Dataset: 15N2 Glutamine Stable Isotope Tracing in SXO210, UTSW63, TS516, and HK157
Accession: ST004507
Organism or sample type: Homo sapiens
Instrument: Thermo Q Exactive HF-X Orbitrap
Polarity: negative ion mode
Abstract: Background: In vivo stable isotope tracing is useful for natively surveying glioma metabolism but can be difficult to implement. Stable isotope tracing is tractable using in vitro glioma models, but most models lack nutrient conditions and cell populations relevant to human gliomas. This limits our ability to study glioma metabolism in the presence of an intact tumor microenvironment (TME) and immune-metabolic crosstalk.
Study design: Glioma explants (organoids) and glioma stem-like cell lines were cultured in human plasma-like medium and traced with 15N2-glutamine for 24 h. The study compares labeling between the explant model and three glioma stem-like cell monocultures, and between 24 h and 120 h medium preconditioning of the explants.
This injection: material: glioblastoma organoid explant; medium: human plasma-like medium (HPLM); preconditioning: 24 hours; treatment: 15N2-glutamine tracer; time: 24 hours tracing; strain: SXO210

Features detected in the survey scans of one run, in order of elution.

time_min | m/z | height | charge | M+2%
3.29 | 196.065 | 4.7e5 | - | -
3.29 | 140.986 | 1.8e5 | - | -
3.29 | 105.019 | 1.2e5 | - | -
3.29 | 169.017 | 1.1e5 | - | -
3.29 | 139.978 | 9.8e4 | - | -
3.29 | 141.923 | 7.2e4 | - | -
3.31 | 155.005 | 2.2e5 | - | -
3.31 | 141.092 | 1.2e5 | - | -
3.31 | 139.040 | 1.0e5 | - | -
3.31 | 240.124 | 9.6e4 | - | -
3.31 | 326.197 | 9.0e4 | - | -
3.31 | 84.009 | 6.4e4 | - | -
3.33 | 159.102 | 1.5e5 | - | -
3.33 | 351.221 | 1.2e5 | - | -
3.33 | 213.186 | 1.2e5 | - | -
3.33 | 237.080 | 1.1e5 | - | -
3.33 | 200.912 | 1.0e5 | - | -
3.33 | 109.041 | 9.4e4 | - | -
3.33 | 158.912 | 9.2e4 | - | -
3.33 | 820.597 | 7.4e4 | - | -
3.34 | 180.033 | 2.7e5 | - | -
3.34 | 149.945 | 1.3e5 | - | -
3.34 | 185.155 | 1.3e5 | - | -
3.34 | 160.868 | 1.1e5 | - | -
3.34 | 137.970 | 1.1e5 | - | -
3.36 | 136.991 | 3.4e5 | - | -
3.36 | 135.975 | 3.0e5 | - | -
3.36 | 221.082 | 2.9e5 | - | -
3.36 | 199.007 | 2.3e5 | - | -
3.36 | 268.192 | 1.4e5 | - | -
3.36 | 127.897 | 1.4e5 | - | -
3.36 | 236.105 | 1.2e5 | - | -
3.36 | 160.869 | 1.2e5 | - | -
3.36 | 501.282 | 1.1e5 | - | -
3.36 | 166.058 | 9.6e4 | - | -
3.38 | 309.170 | 4.0e5 | 1 | -
3.38 | 149.905 | 3.2e5 | - | -
3.38 | 443.171 | 2.2e5 | - | -
3.38 | 157.006 | 1.8e5 | - | -
3.38 | 792.576 | 1.3e5 | - | -
